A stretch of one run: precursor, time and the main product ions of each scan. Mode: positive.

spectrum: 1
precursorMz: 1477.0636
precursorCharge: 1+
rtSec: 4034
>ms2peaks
(601.536,52.4%)
(602.530,26.3%)
(873.480,20.4%)
(874.484,18.1%)
(875.516,88.9%)
(876.514,100.0%)
(877.510,15.0%)
(878.544,11.0%)
(882.554,9.8%)
(899.458,16.1%)

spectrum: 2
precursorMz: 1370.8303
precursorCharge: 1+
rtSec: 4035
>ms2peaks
(682.443,56.9%)
(1035.594,53.7%)
(1049.767,31.8%)
(1088.232,48.3%)
(1283.814,100.0%)
(1294.610,34.4%)
(1298.565,39.8%)
(1310.783,43.7%)
(1326.149,31.6%)
(1352.703,45.0%)

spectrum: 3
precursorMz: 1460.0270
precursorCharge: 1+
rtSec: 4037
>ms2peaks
(854.673,22.5%)
(859.716,64.6%)
(872.692,42.4%)
(877.298,30.4%)
(897.502,37.3%)
(1375.708,52.1%)
(1376.753,24.8%)
(1442.776,100.0%)
(1443.526,55.7%)
(1444.464,23.2%)

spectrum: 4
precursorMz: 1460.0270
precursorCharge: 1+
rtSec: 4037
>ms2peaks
(749.666,49.2%)
(859.383,93.2%)
(867.587,34.1%)
(931.855,37.8%)
(1151.615,36.7%)
(1168.934,39.9%)
(1336.027,45.7%)
(1437.074,100.0%)
(1441.036,46.4%)
(1441.946,79.5%)

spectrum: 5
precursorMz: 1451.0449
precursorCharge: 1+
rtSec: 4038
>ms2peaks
(256.952,6.6%)
(270.298,5.7%)
(274.965,100.0%)
(575.493,24.6%)
(576.500,15.9%)
(601.507,17.9%)
(602.515,14.0%)
(1263.121,15.0%)
(1268.910,15.3%)
(1297.629,7.3%)

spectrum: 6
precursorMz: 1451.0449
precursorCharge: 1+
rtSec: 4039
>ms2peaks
(575.540,35.3%)
(576.607,34.5%)
(601.635,37.9%)
(602.640,24.5%)
(849.579,89.0%)
(850.532,98.9%)
(855.470,22.7%)
(873.569,49.0%)
(875.583,79.0%)
(876.540,100.0%)

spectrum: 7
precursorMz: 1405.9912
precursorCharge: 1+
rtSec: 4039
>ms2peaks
(506.459,30.6%)
(688.734,23.1%)
(761.683,21.4%)
(792.594,22.3%)
(1149.329,21.2%)
(1280.839,26.7%)
(1304.080,22.5%)
(1346.299,35.5%)
(1361.637,35.8%)
(1387.938,100.0%)

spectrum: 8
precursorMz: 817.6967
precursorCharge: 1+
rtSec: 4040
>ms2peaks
(184.038,86.6%)
(378.295,38.1%)
(553.724,36.6%)
(672.345,41.3%)
(693.735,90.4%)
(757.480,42.2%)
(759.376,57.6%)
(771.849,64.7%)
(799.769,100.0%)
(800.718,76.0%)

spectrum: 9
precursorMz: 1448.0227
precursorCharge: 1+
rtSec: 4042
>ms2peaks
(847.531,42.1%)
(848.693,43.8%)
(849.694,57.7%)
(855.548,62.9%)
(873.721,62.7%)
(874.845,39.1%)
(875.606,80.5%)
(888.514,37.2%)
(1419.672,65.2%)
(1431.332,100.0%)

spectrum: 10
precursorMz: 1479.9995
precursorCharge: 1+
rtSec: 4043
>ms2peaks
(95.084,5.8%)
(109.100,4.5%)
(135.115,4.4%)
(256.955,12.1%)
(265.249,10.8%)
(274.965,100.0%)
(601.512,3.9%)
(602.511,4.7%)
(603.525,73.9%)
(604.529,5.2%)

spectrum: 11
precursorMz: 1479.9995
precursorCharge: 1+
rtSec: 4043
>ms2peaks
(601.551,5.5%)
(602.581,6.3%)
(603.568,36.0%)
(604.595,5.0%)
(859.514,4.7%)
(875.583,14.1%)
(876.538,17.8%)
(877.502,100.0%)
(878.460,19.5%)
(879.506,4.8%)

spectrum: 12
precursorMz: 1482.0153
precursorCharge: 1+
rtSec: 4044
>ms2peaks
(95.084,5.4%)
(109.100,4.7%)
(256.955,8.3%)
(265.249,8.1%)
(274.965,100.0%)
(275.969,6.6%)
(276.969,4.8%)
(603.525,37.5%)
(604.529,52.2%)
(605.531,23.7%)

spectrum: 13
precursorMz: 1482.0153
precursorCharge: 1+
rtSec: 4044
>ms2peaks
(603.618,30.4%)
(604.596,32.4%)
(605.566,8.4%)
(859.569,4.4%)
(860.605,5.4%)
(876.962,6.3%)
(877.647,76.4%)
(878.574,100.0%)
(879.541,33.2%)
(880.521,3.7%)

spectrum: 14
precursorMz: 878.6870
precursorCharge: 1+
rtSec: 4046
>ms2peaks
(184.004,100.0%)
(283.278,3.9%)
(592.560,3.3%)
(604.570,24.9%)
(695.769,3.8%)
(818.685,17.7%)
(819.641,41.7%)
(835.748,4.5%)
(860.840,3.8%)

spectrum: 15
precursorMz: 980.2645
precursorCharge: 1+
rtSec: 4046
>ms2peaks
(149.043,89.2%)
(221.081,92.8%)
(225.039,66.5%)
(239.091,43.3%)
(281.047,83.2%)
(299.057,100.0%)
(341.013,64.3%)
(355.065,100.0%)
(359.023,94.4%)
(415.031,50.9%)

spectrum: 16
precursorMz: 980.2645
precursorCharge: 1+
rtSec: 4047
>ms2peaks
(281.073,64.6%)
(325.012,6.6%)
(340.977,21.8%)
(355.061,38.1%)
(429.062,100.0%)
(503.053,88.2%)
(574.576,8.8%)
(920.781,6.8%)
(961.923,14.5%)
(963.134,16.8%)

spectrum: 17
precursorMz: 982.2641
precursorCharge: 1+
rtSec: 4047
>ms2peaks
(149.043,100.0%)
(221.081,97.8%)
(225.040,63.3%)
(239.092,40.7%)
(281.047,83.0%)
(299.057,84.4%)
(341.013,47.0%)
(355.065,73.1%)
(357.062,36.4%)
(359.023,74.6%)

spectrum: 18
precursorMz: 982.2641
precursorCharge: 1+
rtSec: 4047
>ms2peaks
(281.024,94.0%)
(282.016,36.0%)
(355.119,48.2%)
(429.108,100.0%)
(430.090,59.1%)
(431.111,80.1%)
(503.217,57.6%)
(504.146,47.5%)
(505.156,62.9%)
(965.214,40.4%)

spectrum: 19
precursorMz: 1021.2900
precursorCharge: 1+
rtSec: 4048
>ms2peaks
(329.947,6.1%)
(330.983,10.5%)
(389.979,39.7%)
(838.748,7.0%)
(839.487,13.8%)
(961.717,10.3%)
(962.687,100.0%)
(963.665,33.3%)
(1003.955,32.4%)
(1004.850,14.4%)

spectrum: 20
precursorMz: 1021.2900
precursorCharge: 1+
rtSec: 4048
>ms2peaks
(184.070,9.8%)
(264.268,6.5%)
(304.944,5.1%)
(328.952,14.1%)
(329.947,24.1%)
(329.980,24.1%)
(330.956,100.0%)
(389.028,12.8%)
(390.029,42.3%)
(681.336,3.9%)

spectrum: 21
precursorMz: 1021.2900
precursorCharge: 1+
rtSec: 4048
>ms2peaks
(330.026,18.0%)
(330.956,10.5%)
(389.070,19.0%)
(390.043,11.9%)
(897.756,10.0%)
(960.556,17.0%)
(961.633,100.0%)
(962.745,70.5%)
(1003.032,35.8%)
(1003.891,12.9%)

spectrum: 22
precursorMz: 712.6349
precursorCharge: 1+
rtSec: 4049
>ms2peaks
(95.084,34.8%)
(109.100,31.8%)
(123.115,11.9%)
(183.171,16.5%)
(411.341,15.1%)
(439.372,100.0%)
(467.402,56.8%)
(495.433,74.0%)
(523.464,27.4%)
(551.495,18.8%)

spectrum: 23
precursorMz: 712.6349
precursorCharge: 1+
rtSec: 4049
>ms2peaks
(426.432,33.8%)
(439.513,100.0%)
(467.399,35.7%)
(469.238,31.9%)
(495.578,47.7%)
(551.675,54.5%)
(653.093,38.0%)
(694.966,43.0%)
(695.703,64.4%)
(696.552,39.6%)

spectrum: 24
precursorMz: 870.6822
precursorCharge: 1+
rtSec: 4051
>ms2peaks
(183.960,100.0%)
(463.177,7.6%)
(464.409,7.6%)
(724.810,13.1%)
(746.810,30.0%)
(810.507,7.4%)
(827.820,6.1%)
(839.959,6.4%)
(851.819,16.8%)
(869.011,6.3%)

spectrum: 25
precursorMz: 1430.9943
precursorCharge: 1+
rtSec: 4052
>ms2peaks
(820.625,23.2%)
(829.416,45.1%)
(852.384,30.9%)
(853.510,100.0%)
(854.736,27.5%)
(855.595,32.1%)
(1109.814,28.4%)
(1112.353,20.6%)
(1395.378,24.2%)
(1414.399,27.0%)

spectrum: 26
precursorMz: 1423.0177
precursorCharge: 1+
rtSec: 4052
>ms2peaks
(810.802,26.9%)
(840.568,25.1%)
(847.447,26.4%)
(855.581,23.3%)
(873.766,22.9%)
(876.474,31.8%)
(927.793,21.4%)
(1362.203,21.2%)
(1404.457,28.8%)
(1405.310,100.0%)

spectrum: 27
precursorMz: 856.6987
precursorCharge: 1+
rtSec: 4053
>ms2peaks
(183.950,100.0%)
(184.997,13.9%)
(186.091,6.6%)
(715.712,13.0%)
(797.746,12.0%)
(799.036,5.8%)
(813.677,5.2%)
(838.170,12.5%)
(838.826,13.6%)
(839.908,6.3%)

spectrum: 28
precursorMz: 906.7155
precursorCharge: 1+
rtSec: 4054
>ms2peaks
(183.983,100.0%)
(429.188,13.4%)
(592.495,9.6%)
(620.718,9.5%)
(723.687,16.2%)
(765.809,9.3%)
(847.684,72.2%)
(848.696,11.7%)
(863.725,14.3%)
(888.894,17.5%)

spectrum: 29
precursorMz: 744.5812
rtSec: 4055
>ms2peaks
(184.025,100.0%)
(461.488,4.1%)
(474.396,6.8%)
(490.426,3.7%)
(504.398,6.7%)
(603.562,73.8%)
(714.700,4.7%)
(726.173,3.8%)
(726.810,14.9%)
(727.858,6.0%)

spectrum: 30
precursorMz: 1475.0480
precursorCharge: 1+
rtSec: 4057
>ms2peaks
(853.431,37.5%)
(871.505,83.8%)
(873.666,78.3%)
(874.374,60.8%)
(881.753,64.4%)
(882.468,59.0%)
(899.477,100.0%)
(900.681,45.8%)
(1415.405,28.9%)
(1456.401,50.1%)

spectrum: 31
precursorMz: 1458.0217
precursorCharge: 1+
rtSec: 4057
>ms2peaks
(605.144,24.2%)
(606.767,43.8%)
(854.618,34.6%)
(867.597,23.2%)
(879.727,100.0%)
(880.615,53.0%)
(881.688,23.9%)
(1093.014,30.7%)
(1211.406,44.0%)
(1258.313,27.7%)

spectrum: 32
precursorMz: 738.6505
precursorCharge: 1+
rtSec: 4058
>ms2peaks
(95.084,27.3%)
(109.100,27.5%)
(127.110,17.1%)
(439.372,100.0%)
(465.387,96.5%)
(467.402,44.8%)
(493.418,33.1%)
(521.448,27.6%)
(549.480,31.1%)
(577.510,67.8%)

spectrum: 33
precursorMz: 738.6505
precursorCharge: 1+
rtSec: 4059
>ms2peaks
(439.387,95.5%)
(465.436,92.1%)
(467.488,57.1%)
(493.561,39.9%)
(495.467,20.3%)
(521.471,30.7%)
(549.598,22.0%)
(577.588,100.0%)
(593.606,9.9%)
(721.536,49.6%)

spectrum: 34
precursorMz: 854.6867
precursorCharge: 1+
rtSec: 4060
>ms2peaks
(183.985,100.0%)
(795.660,7.5%)

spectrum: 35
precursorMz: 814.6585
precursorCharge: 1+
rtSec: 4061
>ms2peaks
(184.014,100.0%)
(185.091,4.2%)
(364.400,4.4%)
(392.328,11.8%)
(393.354,9.1%)
(476.361,10.1%)
(477.439,18.9%)
(756.779,4.4%)
(797.769,34.2%)
(798.698,4.7%)

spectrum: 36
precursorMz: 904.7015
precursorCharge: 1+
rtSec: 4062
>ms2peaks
(183.992,100.0%)
(283.236,5.9%)
(619.771,4.4%)
(721.841,8.2%)
(843.938,7.6%)
(844.715,31.5%)
(845.734,71.7%)
(846.667,15.7%)
(886.550,13.1%)
(887.721,6.5%)

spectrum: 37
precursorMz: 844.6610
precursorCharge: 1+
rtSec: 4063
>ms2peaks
(184.046,100.0%)
(464.302,16.2%)
(588.814,12.4%)
(593.382,45.9%)
(705.417,13.3%)
(720.635,22.6%)
(785.629,54.4%)
(816.965,23.3%)
(826.033,15.6%)
(827.045,26.5%)

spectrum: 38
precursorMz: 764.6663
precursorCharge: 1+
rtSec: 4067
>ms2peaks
(465.416,100.0%)
(467.444,31.0%)
(491.506,26.9%)
(493.448,71.1%)
(519.436,13.4%)
(521.459,31.8%)
(547.522,13.3%)
(575.509,33.5%)
(603.587,45.3%)
(747.704,26.7%)

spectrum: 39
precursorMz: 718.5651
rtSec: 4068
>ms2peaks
(184.023,100.0%)
(185.007,17.5%)
(265.265,23.7%)
(293.293,24.0%)
(463.492,28.6%)
(579.450,16.2%)
(593.435,95.0%)
(643.844,16.0%)
(700.781,30.3%)
(701.537,28.6%)

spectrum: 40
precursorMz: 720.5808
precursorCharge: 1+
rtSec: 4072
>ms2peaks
(184.007,63.4%)
(185.022,8.3%)
(469.244,16.7%)
(533.413,7.3%)
(593.514,11.6%)
(594.591,11.6%)
(595.425,100.0%)
(661.144,8.6%)
(663.595,9.1%)
(703.071,5.6%)

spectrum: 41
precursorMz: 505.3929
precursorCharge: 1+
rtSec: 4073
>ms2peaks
(95.084,53.1%)
(97.100,23.7%)
(108.043,100.0%)
(109.100,46.7%)
(121.098,18.6%)
(123.115,42.8%)
(135.114,17.5%)
(149.131,17.2%)
(151.145,15.3%)
(224.976,19.6%)

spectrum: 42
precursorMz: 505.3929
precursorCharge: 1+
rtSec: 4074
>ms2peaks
(376.256,9.8%)
(417.313,11.0%)
(445.312,17.1%)
(446.503,8.7%)
(447.204,9.2%)
(461.351,8.6%)
(463.255,9.9%)
(487.501,100.0%)
(496.285,35.4%)
(497.348,11.5%)

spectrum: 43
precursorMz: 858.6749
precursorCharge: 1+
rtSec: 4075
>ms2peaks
(184.091,54.0%)
(627.801,66.2%)
(650.288,33.4%)
(717.879,64.0%)
(795.881,34.5%)
(799.836,94.0%)
(830.575,39.9%)
(839.831,100.0%)
(840.685,44.0%)
(849.639,40.2%)

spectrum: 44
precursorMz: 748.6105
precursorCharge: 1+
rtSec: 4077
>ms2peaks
(184.033,100.0%)
(185.078,13.4%)
(511.439,4.6%)
(625.546,4.2%)
(689.592,5.5%)
(726.671,4.6%)
(731.042,12.9%)
(731.862,6.6%)
(732.709,4.8%)
(748.611,41.9%)

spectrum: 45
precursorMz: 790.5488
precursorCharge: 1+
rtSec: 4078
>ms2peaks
(184.082,32.7%)
(505.326,26.6%)
(506.437,32.3%)
(579.797,30.4%)
(649.534,41.4%)
(666.663,57.5%)
(672.749,30.6%)
(731.790,56.3%)
(772.688,100.0%)
(781.993,67.6%)

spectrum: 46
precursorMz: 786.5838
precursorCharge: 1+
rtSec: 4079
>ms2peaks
(184.080,100.0%)
(265.281,27.2%)
(392.272,25.4%)
(504.539,36.5%)
(507.124,26.5%)
(526.306,26.9%)
(727.586,60.3%)
(756.897,28.5%)
(767.922,35.5%)
(768.696,74.6%)

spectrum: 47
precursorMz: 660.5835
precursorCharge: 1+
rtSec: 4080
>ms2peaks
(321.346,24.1%)
(322.295,20.9%)
(329.088,16.6%)
(405.352,13.7%)
(534.506,17.8%)
(568.559,17.0%)
(600.680,26.9%)
(615.651,27.4%)
(642.706,51.8%)
(643.578,100.0%)

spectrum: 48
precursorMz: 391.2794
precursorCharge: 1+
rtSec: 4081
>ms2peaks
(71.105,8.3%)
(149.084,74.0%)
(150.015,4.8%)
(167.090,14.0%)
(261.183,12.9%)
(279.146,100.0%)
(331.162,17.1%)
(359.300,6.9%)
(373.280,39.4%)
(374.282,5.8%)

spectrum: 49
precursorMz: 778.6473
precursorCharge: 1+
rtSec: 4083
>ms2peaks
(184.071,100.0%)
(185.074,24.1%)
(186.075,10.3%)
(654.606,4.9%)

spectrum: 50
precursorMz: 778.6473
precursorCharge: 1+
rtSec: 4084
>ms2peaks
(392.249,12.1%)
(522.527,14.4%)
(648.783,8.0%)
(654.752,100.0%)
(720.290,7.6%)
(737.153,8.2%)
(742.870,14.6%)
(756.526,8.7%)
(760.932,21.7%)
(770.235,21.8%)

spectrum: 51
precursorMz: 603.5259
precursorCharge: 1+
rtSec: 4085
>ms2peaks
(95.084,78.5%)
(97.100,42.0%)
(109.100,56.4%)
(111.115,24.7%)
(121.100,57.5%)
(123.115,25.7%)
(135.115,55.1%)
(149.130,29.2%)
(265.249,49.5%)
(603.526,100.0%)

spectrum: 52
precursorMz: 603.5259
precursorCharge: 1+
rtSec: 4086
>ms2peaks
(181.140,6.1%)
(247.310,41.5%)
(265.282,100.0%)
(303.380,6.4%)
(321.343,22.7%)
(529.748,14.3%)
(547.612,10.2%)
(567.654,8.4%)
(585.453,16.9%)
(586.167,11.9%)

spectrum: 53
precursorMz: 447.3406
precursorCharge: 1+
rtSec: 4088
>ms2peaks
(99.098,12.6%)
(141.129,46.9%)
(289.091,100.0%)
(307.144,31.7%)
(387.338,3.1%)
(411.300,3.5%)
(412.230,3.7%)
(429.348,14.1%)
(430.305,3.9%)

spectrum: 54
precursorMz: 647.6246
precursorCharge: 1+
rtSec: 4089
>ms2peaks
(95.084,26.8%)
(97.100,100.0%)
(109.100,20.2%)
(111.115,54.4%)
(123.115,14.3%)
(125.131,15.8%)
(137.131,7.3%)
(239.234,7.2%)
(441.285,8.9%)
(647.619,18.8%)

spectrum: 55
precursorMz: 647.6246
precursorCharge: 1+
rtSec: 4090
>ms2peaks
(165.157,5.4%)
(233.202,5.9%)
(297.272,8.5%)
(373.317,59.9%)
(391.417,100.0%)
(442.373,9.0%)
(592.519,7.2%)
(629.643,5.8%)
(630.641,6.6%)
(647.634,45.0%)

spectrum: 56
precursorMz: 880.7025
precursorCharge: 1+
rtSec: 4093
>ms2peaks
(184.002,100.0%)
(184.995,5.0%)
(614.609,3.9%)
(697.710,4.5%)
(739.691,16.0%)
(820.796,19.4%)
(821.674,56.9%)
(837.663,36.2%)

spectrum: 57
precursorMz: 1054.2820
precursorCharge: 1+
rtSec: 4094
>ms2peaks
(390.011,24.5%)
(429.428,35.6%)
(469.457,18.2%)
(629.714,27.8%)
(783.622,19.3%)
(786.358,21.1%)
(995.226,32.3%)
(1005.223,27.8%)
(1037.370,100.0%)
(1038.309,35.9%)

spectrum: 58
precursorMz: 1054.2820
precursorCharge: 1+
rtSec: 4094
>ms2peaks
(266.927,13.7%)
(280.992,44.1%)
(341.000,16.3%)
(355.041,100.0%)
(415.060,8.6%)
(429.039,40.8%)
(503.156,46.4%)
(577.161,8.0%)
(1036.061,13.6%)
(1037.114,17.0%)

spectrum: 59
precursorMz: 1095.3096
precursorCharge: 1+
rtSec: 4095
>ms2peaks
(330.212,38.7%)
(390.081,100.0%)
(484.773,44.5%)
(577.702,39.9%)
(646.627,42.7%)
(824.761,48.5%)
(1016.292,46.3%)
(1052.079,41.3%)
(1078.312,74.0%)
(1079.296,86.4%)

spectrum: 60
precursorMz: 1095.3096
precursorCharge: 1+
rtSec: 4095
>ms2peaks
(388.045,21.7%)
(389.206,40.8%)
(390.049,87.9%)
(425.214,29.3%)
(450.073,31.9%)
(451.191,32.4%)
(646.808,31.6%)
(1008.536,22.0%)
(1065.500,20.0%)
(1077.614,100.0%)

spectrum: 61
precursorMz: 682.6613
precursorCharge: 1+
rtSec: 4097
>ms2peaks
(442.355,19.0%)
(457.202,20.6%)
(473.520,43.4%)
(521.024,40.9%)
(537.760,50.1%)
(559.461,19.6%)
(562.875,25.7%)
(580.605,35.8%)
(664.899,19.9%)
(665.857,100.0%)

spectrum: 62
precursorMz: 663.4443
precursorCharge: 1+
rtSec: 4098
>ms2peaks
(551.418,13.4%)
(607.413,100.0%)

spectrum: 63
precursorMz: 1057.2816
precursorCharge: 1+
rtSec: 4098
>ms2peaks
(425.175,33.5%)
(550.380,23.4%)
(805.479,23.6%)
(857.545,27.2%)
(871.547,46.2%)
(875.652,28.2%)
(973.097,33.9%)
(998.395,41.5%)
(1019.668,38.6%)
(1039.759,100.0%)

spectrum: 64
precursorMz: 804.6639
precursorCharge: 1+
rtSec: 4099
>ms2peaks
(184.057,100.0%)
(185.073,28.8%)
(474.419,17.1%)
(553.280,19.2%)
(663.681,11.8%)
(680.760,16.4%)
(745.901,11.8%)
(772.223,13.9%)
(786.614,16.7%)
(787.723,32.3%)

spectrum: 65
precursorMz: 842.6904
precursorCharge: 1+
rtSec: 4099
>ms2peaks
(184.019,100.0%)
(559.378,22.5%)
(718.808,26.3%)
(719.681,16.4%)
(755.457,14.3%)
(783.669,52.4%)
(784.647,23.5%)
(785.561,16.1%)
(824.127,21.4%)
(824.932,25.5%)

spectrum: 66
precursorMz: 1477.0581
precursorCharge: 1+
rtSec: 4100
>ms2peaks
(601.592,32.8%)
(602.591,22.7%)
(855.573,12.2%)
(856.609,8.5%)
(873.771,8.3%)
(874.567,20.8%)
(875.566,100.0%)
(876.557,67.0%)
(878.581,8.9%)
(899.549,17.9%)

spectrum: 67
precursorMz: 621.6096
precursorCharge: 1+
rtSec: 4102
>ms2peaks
(95.084,41.8%)
(97.100,35.6%)
(99.116,17.2%)
(109.100,35.8%)
(111.115,17.5%)
(123.115,20.4%)
(137.131,15.1%)
(239.233,26.6%)
(297.274,23.8%)
(621.606,100.0%)

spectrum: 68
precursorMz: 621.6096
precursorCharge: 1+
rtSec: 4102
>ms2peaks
(169.193,41.5%)
(197.218,87.4%)
(211.220,66.3%)
(239.230,81.6%)
(253.181,32.2%)
(281.314,53.0%)
(309.305,100.0%)
(365.427,59.2%)
(433.271,33.3%)
(565.402,84.8%)

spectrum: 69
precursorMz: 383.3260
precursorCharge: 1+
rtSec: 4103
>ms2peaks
(157.111,7.2%)
(159.137,6.4%)
(173.121,5.5%)
(177.208,4.7%)
(257.282,5.1%)
(271.171,5.9%)
(323.327,7.8%)
(327.140,100.0%)
(328.178,11.0%)
(365.436,41.4%)

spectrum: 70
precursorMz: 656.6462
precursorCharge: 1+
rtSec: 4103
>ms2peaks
(95.084,30.4%)
(109.100,20.8%)
(265.983,18.2%)
(266.986,44.3%)
(328.002,49.6%)
(329.000,100.0%)
(374.417,14.0%)
(383.308,27.1%)
(411.343,17.3%)
(439.373,52.1%)

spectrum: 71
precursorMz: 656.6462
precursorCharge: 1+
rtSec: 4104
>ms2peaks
(439.491,54.5%)
(483.686,67.4%)
(519.546,63.3%)
(531.707,78.1%)
(614.436,93.8%)
(615.766,78.4%)
(629.809,59.8%)
(638.203,65.4%)
(639.611,100.0%)
(640.615,92.2%)

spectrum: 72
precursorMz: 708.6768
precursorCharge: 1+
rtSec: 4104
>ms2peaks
(146.980,12.6%)
(184.071,100.0%)
(185.074,21.7%)
(186.074,11.0%)
(322.342,10.4%)
(340.353,24.9%)
(368.385,14.1%)
(495.259,40.0%)
(551.320,17.3%)
(690.703,46.8%)

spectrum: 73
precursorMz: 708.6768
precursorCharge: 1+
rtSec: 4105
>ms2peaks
(453.549,31.7%)
(523.832,32.9%)
(563.661,72.7%)
(585.599,96.5%)
(589.797,49.5%)
(646.700,52.7%)
(664.537,31.7%)
(668.470,58.8%)
(691.723,100.0%)
(692.631,85.2%)

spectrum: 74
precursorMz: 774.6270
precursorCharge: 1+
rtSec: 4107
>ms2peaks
(183.987,100.0%)
(490.667,4.6%)
(566.299,3.8%)
(573.592,5.0%)
(632.451,3.5%)
(716.569,3.7%)
(731.614,17.4%)
(756.572,6.5%)

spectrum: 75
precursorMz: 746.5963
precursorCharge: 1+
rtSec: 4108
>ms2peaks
(184.031,35.7%)
(467.457,8.0%)
(489.435,34.8%)
(495.436,11.0%)
(517.473,50.8%)
(545.507,30.8%)
(573.842,7.5%)
(727.710,9.5%)
(728.673,14.0%)
(746.587,100.0%)

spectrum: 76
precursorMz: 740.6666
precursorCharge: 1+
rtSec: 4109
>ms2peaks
(439.358,11.6%)
(467.482,42.3%)
(495.577,51.5%)
(523.573,28.7%)
(551.613,15.3%)
(599.060,17.2%)
(681.749,22.4%)
(682.634,100.0%)
(723.479,65.2%)
(724.489,19.0%)

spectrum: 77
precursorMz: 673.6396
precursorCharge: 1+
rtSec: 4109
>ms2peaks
(95.084,34.8%)
(97.100,100.0%)
(109.100,25.9%)
(111.115,67.4%)
(121.100,13.1%)
(123.115,18.5%)
(125.131,17.6%)
(135.115,11.9%)
(265.249,8.7%)
(673.633,25.1%)

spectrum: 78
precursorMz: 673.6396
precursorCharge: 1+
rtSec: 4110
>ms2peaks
(237.245,5.7%)
(247.299,7.0%)
(303.310,7.2%)
(335.396,7.0%)
(373.392,49.4%)
(391.410,100.0%)
(417.504,6.2%)
(638.773,5.8%)
(655.689,16.1%)
(656.674,7.3%)

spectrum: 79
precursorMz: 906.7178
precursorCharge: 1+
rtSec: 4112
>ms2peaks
(184.002,100.0%)
(283.267,7.3%)
(592.638,5.7%)
(701.671,4.4%)
(723.702,5.9%)
(765.733,7.6%)
(846.903,26.2%)
(847.701,79.8%)
(863.610,8.9%)
(888.921,7.9%)

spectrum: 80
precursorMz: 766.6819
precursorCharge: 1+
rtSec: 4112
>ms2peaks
(95.084,44.2%)
(109.100,35.2%)
(123.115,18.2%)
(184.071,38.9%)
(467.402,100.0%)
(493.418,75.5%)
(495.433,54.1%)
(521.448,80.1%)
(549.480,51.9%)
(577.510,52.5%)

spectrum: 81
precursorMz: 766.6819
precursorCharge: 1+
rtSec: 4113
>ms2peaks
(467.417,100.0%)
(493.449,68.7%)
(495.448,63.0%)
(521.476,72.6%)
(523.443,14.1%)
(549.526,52.1%)
(577.533,71.5%)
(625.531,8.3%)
(707.505,12.2%)
(749.578,30.0%)

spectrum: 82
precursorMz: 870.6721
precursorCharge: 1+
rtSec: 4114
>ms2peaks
(184.068,100.0%)
(490.442,6.7%)
(492.470,8.4%)
(551.699,9.4%)
(746.754,25.8%)
(810.556,9.0%)
(811.601,37.3%)
(852.050,12.9%)
(852.783,25.6%)
(853.600,8.5%)

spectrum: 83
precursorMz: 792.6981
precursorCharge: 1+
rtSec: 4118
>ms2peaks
(610.363,22.9%)
(612.773,30.0%)
(646.774,50.9%)
(647.774,28.8%)
(668.574,81.9%)
(733.650,100.0%)
(762.546,42.9%)
(774.870,36.6%)
(781.339,22.0%)
(784.229,22.9%)

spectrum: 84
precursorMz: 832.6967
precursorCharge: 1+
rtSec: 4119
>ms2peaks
(184.034,100.0%)
(185.084,48.4%)
(186.006,20.0%)
(580.397,16.4%)
(706.651,24.4%)
(745.808,14.5%)
(773.671,41.3%)
(774.704,21.0%)
(814.818,26.0%)
(815.670,13.9%)

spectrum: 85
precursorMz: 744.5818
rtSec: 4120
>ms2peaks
(184.006,100.0%)
(461.381,36.7%)
(473.372,21.7%)
(474.405,30.2%)
(489.489,80.8%)
(517.591,21.0%)
(545.518,50.0%)
(601.600,23.1%)
(726.645,66.3%)
(727.778,25.6%)

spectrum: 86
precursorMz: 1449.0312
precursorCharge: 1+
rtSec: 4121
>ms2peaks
(828.441,42.9%)
(847.449,54.9%)
(850.623,45.5%)
(873.599,100.0%)
(875.711,46.4%)
(1386.162,40.7%)
(1388.643,45.2%)
(1430.404,69.9%)
(1431.351,72.4%)
(1432.421,42.4%)

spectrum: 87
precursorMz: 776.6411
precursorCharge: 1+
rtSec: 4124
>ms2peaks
(184.036,100.0%)
(392.411,9.0%)
(495.708,10.3%)
(510.569,13.0%)
(576.795,10.2%)
(652.799,43.9%)
(679.878,14.7%)
(748.721,10.2%)
(758.866,21.0%)
(768.245,15.0%)

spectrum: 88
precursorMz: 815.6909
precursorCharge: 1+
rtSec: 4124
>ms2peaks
(183.947,100.0%)
(559.377,5.2%)
(713.795,5.1%)
(717.515,5.9%)
(726.665,5.5%)
(756.005,18.4%)
(756.653,20.0%)
(757.734,9.8%)
(797.760,59.2%)
(798.731,6.3%)

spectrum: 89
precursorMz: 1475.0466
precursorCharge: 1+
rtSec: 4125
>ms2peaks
(854.568,71.2%)
(872.541,46.0%)
(874.541,37.5%)
(875.482,50.6%)
(881.544,90.9%)
(899.521,100.0%)
(900.543,75.4%)
(901.304,36.9%)
(1363.374,48.1%)
(1456.585,55.2%)

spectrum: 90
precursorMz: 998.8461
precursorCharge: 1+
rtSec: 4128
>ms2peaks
(184.071,100.0%)
(207.964,9.5%)
(313.269,33.5%)
(330.957,10.8%)
(388.027,18.7%)
(390.031,33.6%)
(745.501,21.8%)
(746.503,32.2%)
(747.499,16.2%)
(980.939,9.8%)

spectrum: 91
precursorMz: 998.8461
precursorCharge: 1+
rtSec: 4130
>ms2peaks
(313.321,15.1%)
(427.296,13.5%)
(537.588,90.1%)
(555.586,20.3%)
(852.809,8.3%)
(938.822,14.2%)
(963.930,9.6%)
(979.970,18.4%)
(980.977,24.0%)
(998.859,100.0%)

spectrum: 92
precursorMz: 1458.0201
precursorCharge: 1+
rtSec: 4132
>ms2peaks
(606.615,40.0%)
(851.951,72.4%)
(852.652,80.1%)
(853.672,100.0%)
(879.766,44.9%)
(880.599,94.4%)
(881.785,39.3%)
(1175.829,30.3%)
(1440.150,52.0%)
(1441.268,29.8%)

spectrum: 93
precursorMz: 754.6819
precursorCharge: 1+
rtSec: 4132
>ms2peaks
(95.084,46.9%)
(97.100,13.3%)
(109.100,37.6%)
(123.115,22.2%)
(211.202,18.2%)
(481.418,70.8%)
(495.433,67.9%)
(509.449,100.0%)
(523.464,42.8%)
(537.479,29.0%)

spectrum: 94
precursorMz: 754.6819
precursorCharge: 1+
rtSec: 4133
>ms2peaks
(481.494,15.9%)
(495.581,16.0%)
(509.534,76.3%)
(523.550,22.2%)
(537.617,21.9%)
(695.438,25.6%)
(696.595,100.0%)
(737.140,30.8%)
(737.773,25.2%)
(738.595,29.7%)

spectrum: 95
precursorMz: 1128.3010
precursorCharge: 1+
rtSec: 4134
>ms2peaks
(342.053,63.7%)
(356.166,60.5%)
(382.220,100.0%)
(841.584,75.4%)
(877.697,79.3%)
(1026.518,61.2%)
(1069.066,69.8%)
(1096.315,72.1%)
(1102.161,72.6%)
(1111.539,91.1%)

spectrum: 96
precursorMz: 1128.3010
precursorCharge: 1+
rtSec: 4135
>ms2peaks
(355.096,75.0%)
(429.130,74.0%)
(495.410,21.4%)
(742.503,28.4%)
(1055.399,33.7%)
(1069.663,29.7%)
(1084.563,22.7%)
(1096.841,24.6%)
(1110.676,100.0%)
(1111.527,22.4%)

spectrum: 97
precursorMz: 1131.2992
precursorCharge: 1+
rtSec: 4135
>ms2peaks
(340.965,29.7%)
(343.092,25.2%)
(355.018,100.0%)
(429.062,90.0%)
(430.102,26.5%)
(431.092,36.3%)
(504.223,39.2%)
(784.390,25.9%)
(1098.167,40.8%)
(1113.630,25.3%)

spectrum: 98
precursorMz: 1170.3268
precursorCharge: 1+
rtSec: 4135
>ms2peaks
(388.184,31.8%)
(389.249,42.4%)
(507.603,34.4%)
(724.696,38.3%)
(967.274,48.3%)
(1123.598,36.4%)
(1130.743,32.8%)
(1151.241,43.2%)
(1152.981,98.1%)
(1161.986,100.0%)

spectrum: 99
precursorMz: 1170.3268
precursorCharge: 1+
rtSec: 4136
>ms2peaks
(331.060,36.7%)
(824.553,29.6%)
(912.813,28.8%)
(1025.149,32.9%)
(1082.152,34.5%)
(1090.904,27.7%)
(1108.177,33.5%)
(1139.408,33.1%)
(1152.143,100.0%)
(1153.293,35.4%)

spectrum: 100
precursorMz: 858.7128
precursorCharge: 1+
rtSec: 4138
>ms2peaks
(183.973,100.0%)
(184.970,21.4%)
(186.052,5.1%)
(717.751,11.3%)
(840.015,4.5%)

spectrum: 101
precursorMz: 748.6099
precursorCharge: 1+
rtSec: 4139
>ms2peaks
(183.957,100.0%)
(185.068,28.6%)
(539.532,4.1%)
(637.445,5.2%)
(651.574,6.4%)
(689.556,4.3%)
(690.404,4.1%)
(731.067,10.7%)
(732.019,8.8%)
(732.823,10.6%)

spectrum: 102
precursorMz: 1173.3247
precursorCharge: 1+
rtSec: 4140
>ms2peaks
(450.187,41.3%)
(492.431,35.2%)
(588.599,37.1%)
(600.529,28.3%)
(824.802,37.6%)
(885.472,38.6%)
(1130.891,41.8%)
(1137.831,53.7%)
(1154.978,62.9%)
(1156.021,100.0%)

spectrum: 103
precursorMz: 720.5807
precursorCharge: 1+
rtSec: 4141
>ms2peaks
(184.058,100.0%)
(521.188,55.7%)
(549.677,30.9%)
(593.391,64.4%)
(594.570,38.2%)
(595.606,46.2%)
(646.652,35.2%)
(695.422,47.5%)
(701.748,36.2%)
(703.842,30.7%)

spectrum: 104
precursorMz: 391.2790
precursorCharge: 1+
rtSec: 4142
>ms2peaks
(71.101,6.0%)
(148.945,85.7%)
(167.004,13.2%)
(261.018,30.8%)
(278.151,3.2%)
(279.094,100.0%)
(331.084,4.2%)
(333.175,4.0%)
(349.354,3.8%)
(373.305,15.2%)

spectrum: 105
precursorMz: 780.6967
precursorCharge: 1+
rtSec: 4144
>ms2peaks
(521.397,41.1%)
(567.484,28.2%)
(605.482,36.2%)
(630.841,32.0%)
(658.177,27.1%)
(692.061,37.3%)
(721.566,100.0%)
(723.255,42.2%)
(748.868,30.2%)
(762.760,46.1%)

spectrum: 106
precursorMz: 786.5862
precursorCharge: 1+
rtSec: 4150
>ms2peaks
(183.972,100.0%)
(281.083,46.0%)
(490.262,44.1%)
(530.456,52.6%)
(544.495,57.0%)
(557.601,75.3%)
(558.614,87.5%)
(743.306,64.5%)
(769.038,96.0%)
(773.814,38.0%)

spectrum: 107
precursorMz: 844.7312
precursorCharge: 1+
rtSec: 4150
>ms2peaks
(184.068,100.0%)
(341.037,19.8%)
(593.532,45.3%)
(633.557,15.8%)
(720.586,47.8%)
(785.787,95.2%)
(809.654,23.7%)
(826.124,40.2%)
(826.984,20.2%)
(827.679,28.1%)

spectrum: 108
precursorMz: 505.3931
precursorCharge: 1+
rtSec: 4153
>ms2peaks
(167.086,9.1%)
(225.261,6.1%)
(247.183,6.8%)
(283.046,8.1%)
(421.717,7.7%)
(445.196,25.2%)
(459.450,15.7%)
(487.471,100.0%)
(488.305,26.2%)
(496.873,10.0%)

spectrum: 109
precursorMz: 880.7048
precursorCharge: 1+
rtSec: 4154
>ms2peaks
(184.088,97.1%)
(594.775,3.7%)
(697.716,4.3%)
(739.787,3.7%)
(820.672,26.0%)
(821.723,100.0%)
(822.852,3.3%)

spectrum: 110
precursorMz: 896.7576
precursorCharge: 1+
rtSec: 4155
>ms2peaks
(95.084,18.7%)
(109.100,12.6%)
(121.099,7.9%)
(123.115,9.8%)
(135.115,6.3%)
(184.071,37.2%)
(245.223,6.1%)
(263.233,19.4%)
(337.269,5.8%)
(599.494,100.0%)

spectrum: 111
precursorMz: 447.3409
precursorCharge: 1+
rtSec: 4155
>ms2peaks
(99.121,11.9%)
(141.122,56.1%)
(149.056,5.4%)
(289.099,100.0%)
(307.170,21.6%)
(387.145,3.2%)
(429.337,14.2%)
(430.415,4.8%)

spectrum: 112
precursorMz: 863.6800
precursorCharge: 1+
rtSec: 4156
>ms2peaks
(197.059,100.0%)
(606.737,29.1%)
(667.823,34.6%)
(697.593,24.7%)
(753.738,29.4%)
(767.770,31.7%)
(781.680,28.6%)
(804.871,25.3%)
(831.841,32.8%)
(845.497,32.1%)

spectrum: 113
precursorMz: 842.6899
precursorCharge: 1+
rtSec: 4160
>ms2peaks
(184.116,100.0%)
(536.552,29.4%)
(564.536,33.1%)
(613.699,29.5%)
(718.697,56.6%)
(719.649,24.9%)
(783.723,46.3%)
(824.057,99.1%)
(825.150,53.7%)
(833.447,23.9%)

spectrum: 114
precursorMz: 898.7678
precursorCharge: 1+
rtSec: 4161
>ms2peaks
(184.036,38.6%)
(492.435,7.6%)
(551.611,11.9%)
(599.595,10.5%)
(600.625,21.8%)
(601.485,19.4%)
(603.549,7.6%)
(839.673,13.5%)
(881.013,23.9%)
(881.801,100.0%)

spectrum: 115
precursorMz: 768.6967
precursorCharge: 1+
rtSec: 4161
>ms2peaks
(146.980,21.0%)
(184.071,100.0%)
(523.466,4.2%)
(563.531,11.1%)
(585.514,4.9%)
(709.504,18.7%)

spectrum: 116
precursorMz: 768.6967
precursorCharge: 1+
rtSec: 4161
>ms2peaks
(321.254,6.6%)
(532.502,6.7%)
(551.605,6.4%)
(585.719,5.9%)
(644.643,8.2%)
(708.660,19.4%)
(709.517,100.0%)
(710.956,24.1%)
(750.672,24.5%)
(766.159,6.5%)

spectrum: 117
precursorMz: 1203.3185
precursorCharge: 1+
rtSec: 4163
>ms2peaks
(281.035,68.0%)
(341.176,25.0%)
(355.141,83.5%)
(357.101,31.5%)
(429.158,32.1%)
(503.755,58.5%)
(505.289,38.0%)
(904.814,25.7%)
(1186.349,100.0%)
(1187.314,35.9%)

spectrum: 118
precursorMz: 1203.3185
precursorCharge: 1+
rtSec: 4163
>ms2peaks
(354.976,55.5%)
(414.995,55.9%)
(429.138,95.1%)
(430.154,58.2%)
(464.443,54.4%)
(504.237,73.3%)
(653.839,100.0%)
(812.045,67.4%)
(1185.177,79.4%)
(1185.985,92.7%)

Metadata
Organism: Homo sapiens
MS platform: LTQ Orbitrap Velos
Sample: extract: MPLEx chloroform/methanol, organic phase (lipids); material: cultured lung cells, lipid extract; strain: Calu-3; time: 0 h; method: lipidomics LC-MS/MS, positive mode, C18 column, LTQ Orbitrap Velos; treatment: mock infection
Project: Human Calu-3 cell lipidome response to H1N1
